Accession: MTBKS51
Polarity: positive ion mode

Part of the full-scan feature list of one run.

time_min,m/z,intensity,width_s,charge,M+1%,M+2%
12.90,223.989,3.7e1,3,-,-,-
12.91,158.962,6.5e1,17,-,-,-
12.91,396.335,4.2e1,15,-,-,-
12.95,484.376,6.5e1,20,-,-,-
12.96,468.379,5.6e1,11,-,-,-
12.96,143.961,4.5e1,10,-,-,-
12.97,158.961,6.2e1,43,-,-,-
12.98,572.440,3.8e1,9,-,-,-
13.00,614.481,3.4e1,6,1,59,-
13.01,141.961,5.1e1,4,-,-,-
13.01,440.355,4.5e1,9,-,-,-
13.01,153.950,6.7e1,16,-,-,-
13.01,149.019,4.3e1,4,-,-,-
13.01,570.449,3.6e1,8,-,-,-
13.04,556.432,3.8e1,7,-,-,-
13.04,141.985,3.6e1,4,-,-,-
13.04,570.437,3.5e1,4,-,-,-
13.05,440.349,5.3e1,6,-,-,-
13.05,468.378,4.5e1,10,-,-,-
13.06,223.987,3.8e1,15,-,-,-
13.06,151.949,9.0e1,228,-,-,-
13.06,125.959,3.7e1,18,-,-,-
13.06,600.447,3.5e1,3,-,-,-
13.06,154.970,3.3e1,4,-,-,-
13.09,110.016,3.8e1,29,-,-,-
13.12,190.980,3.8e1,4,-,-,-
13.14,410.350,4.5e1,13,-,-,-
13.14,180.949,3.8e1,7,-,-,-
13.17,143.957,4.0e1,4,-,-,-
13.17,154.972,3.3e1,4,-,-,-
13.18,484.385,5.1e1,5,-,-,-
13.19,141.981,3.8e1,5,-,-,-
13.21,104.504,5.4e1,193,-,-,-
13.21,190.980,3.4e1,3,-,-,-
13.22,512.401,4.5e1,22,-,-,-
13.22,112.516,4.2e1,30,-,-,-
13.22,141.959,3.8e1,8,-,-,-
13.23,614.477,3.8e1,5,-,-,-
13.26,190.977,4.6e1,32,-,-,-
13.27,440.355,6.5e1,12,-,-,-
